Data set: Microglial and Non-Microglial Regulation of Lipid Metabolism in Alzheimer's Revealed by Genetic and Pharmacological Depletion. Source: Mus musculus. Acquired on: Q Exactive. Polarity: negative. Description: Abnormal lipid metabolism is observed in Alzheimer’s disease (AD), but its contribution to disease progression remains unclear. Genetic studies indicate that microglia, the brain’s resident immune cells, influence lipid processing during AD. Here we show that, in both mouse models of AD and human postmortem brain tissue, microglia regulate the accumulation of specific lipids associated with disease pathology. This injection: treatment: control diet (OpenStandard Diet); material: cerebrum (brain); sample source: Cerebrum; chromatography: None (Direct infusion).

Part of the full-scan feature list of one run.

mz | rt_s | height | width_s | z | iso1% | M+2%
749.407 | 134 | 1.8e4 | 3 | - | - | -
702.963 | 134 | 1.7e4 | 4 | - | - | -
806.930 | 134 | 1.7e4 | 8 | - | - | -
834.559 | 136 | 4.3e4 | 8 | - | - | -
793.435 | 136 | 4.1e4 | 4 | - | - | -
708.934 | 136 | 3.4e4 | 6 | - | - | -
850.927 | 136 | 3.1e4 | 4 | - | - | -
681.471 | 136 | 3.0e4 | 5 | - | - | -
896.978 | 136 | 2.4e4 | 4 | - | - | -
774.934 | 136 | 2.0e4 | 7 | - | - | -
552.270 | 136 | 1.8e4 | 2 | - | - | -
902.836 | 136 | 1.4e4 | 11 | - | - | -
618.764 | 138 | 9.2e3 | 5 | - | - | -
986.930 | 139 | 3.3e4 | 3 | - | - | -
784.484 | 139 | 3.1e4 | 3 | - | - | -
874.933 | 139 | 1.8e4 | 2 | - | - | -
774.961 | 139 | 1.4e4 | 9 | - | - | -
575.465 | 139 | 1.4e4 | 10 | - | - | -
551.953 | 139 | 1.4e4 | 3 | - | - | -
827.454 | 139 | 1.4e4 | 4 | - | - | -
566.951 | 139 | 1.2e4 | 3 | - | - | -
811.945 | 139 | 1.2e4 | 5 | - | - | -
554.344 | 139 | 1.2e4 | 5 | - | - | -
623.465 | 139 | 1.2e4 | 4 | - | - | -
908.940 | 142 | 1.5e4 | 13 | - | - | -
634.335 | 142 | 1.0e4 | 10 | - | - | -
613.299 | 142 | 8.7e3 | 6 | - | - | -
710.948 | 143 | 5.6e4 | 3 | - | - | -
667.942 | 143 | 4.2e4 | 2 | - | - | -
982.861 | 143 | 4.1e4 | 10 | - | - | -
776.557 | 143 | 3.0e4 | 3 | - | - | -
817.932 | 143 | 2.1e4 | 8 | - | - | -
837.943 | 143 | 1.6e4 | 7 | - | - | -
590.675 | 143 | 1.5e4 | 15 | - | - | -
838.538 | 143 | 1.5e4 | 5 | - | - | -
900.923 | 143 | 1.4e4 | 6 | - | - | -
642.961 | 143 | 1.3e4 | 6 | - | - | -
826.557 | 143 | 1.2e4 | 6 | - | - | -
862.977 | 143 | 1.1e4 | 3 | - | - | -
913.578 | 143 | 9.3e3 | 3 | - | - | -
744.950 | 143 | 5.9e4 | 3 | - | - | -
790.936 | 143 | 5.8e4 | 3 | 1 | 51 | -
797.529 | 143 | 5.7e4 | 2 | - | - | -
617.945 | 143 | 5.7e4 | 2 | - | - | -
974.828 | 143 | 5.6e4 | 5 | - | - | -
700.525 | 143 | 5.6e4 | 2 | - | - | -
724.483 | 143 | 5.6e4 | 3 | 2 | 105 | -
608.283 | 143 | 5.5e4 | 2 | - | - | -
812.541 | 143 | 5.4e4 | 2 | - | - | -
785.550 | 143 | 5.4e4 | 3 | - | - | -
769.531 | 143 | 5.3e4 | 2 | 1 | 75 | -
942.805 | 143 | 5.3e4 | 3 | 1 | 60 | -
760.484 | 143 | 5.2e4 | 2 | 2 | 98 | -
853.843 | 143 | 5.2e4 | 4 | - | - | -
816.529 | 143 | 5.1e4 | 3 | 1 | 37 | -
860.589 | 143 | 5.1e4 | 3 | - | - | -
594.960 | 143 | 5.1e4 | 4 | - | - | -
593.448 | 143 | 5.0e4 | 3 | - | - | -
772.483 | 143 | 4.8e4 | 4 | 2 | 83 | -
830.531 | 143 | 4.7e4 | 4 | - | - | -
728.557 | 143 | 4.7e4 | 5 | - | - | -
852.572 | 143 | 4.6e4 | 3 | 1 | 42 | -
844.639 | 143 | 4.6e4 | 2 | 1 | 53 | -
861.546 | 143 | 4.6e4 | 2 | 1 | 59 | -
776.435 | 143 | 4.6e4 | 4 | - | - | -
909.422 | 143 | 4.5e4 | 2 | - | - | -
720.515 | 143 | 4.5e4 | 3 | 1 | 46 | 80
742.536 | 143 | 4.4e4 | 3 | 1 | 51 | -
721.500 | 143 | 4.4e4 | 2 | - | - | -
723.476 | 143 | 4.4e4 | 2 | 2 | 88 | -
747.476 | 143 | 4.2e4 | 3 | 2 | 122 | -
765.565 | 143 | 4.2e4 | 3 | - | - | -
591.949 | 143 | 4.0e4 | 2 | - | - | -
842.587 | 143 | 4.0e4 | 3 | - | - | -
892.530 | 143 | 3.9e4 | 5 | - | - | -
812.578 | 143 | 3.9e4 | 3 | 1 | 69 | -
846.525 | 143 | 3.7e4 | 2 | 1 | 41 | -
739.379 | 143 | 3.7e4 | 4 | - | - | -
711.364 | 143 | 3.6e4 | 3 | - | - | -
796.510 | 143 | 3.6e4 | 3 | - | - | -
834.619 | 143 | 3.6e4 | 3 | - | - | -
774.526 | 143 | 3.6e4 | 3 | - | - | -
803.560 | 143 | 3.6e4 | 3 | - | - | -
573.327 | 143 | 3.6e4 | 5 | - | - | -
586.494 | 143 | 3.5e4 | 2 | - | - | -
551.188 | 143 | 3.5e4 | 3 | - | - | -
815.561 | 143 | 3.5e4 | 3 | - | - | -
780.948 | 143 | 3.5e4 | 4 | - | - | -
891.922 | 143 | 3.5e4 | 3 | - | - | -
859.930 | 143 | 3.4e4 | 2 | - | - | -
784.483 | 143 | 3.4e4 | 3 | - | - | -
681.471 | 143 | 3.3e4 | 3 | - | - | -
892.615 | 143 | 3.2e4 | 5 | - | - | -
736.438 | 143 | 3.1e4 | 3 | 2 | 67 | -
717.938 | 143 | 3.1e4 | 3 | - | - | -
830.589 | 143 | 3.1e4 | 3 | - | - | -
716.520 | 143 | 3.1e4 | 4 | - | - | -
623.295 | 143 | 3.0e4 | 3 | - | - | -
660.551 | 143 | 3.0e4 | 5 | - | - | -
585.362 | 143 | 3.0e4 | 3 | - | - | -
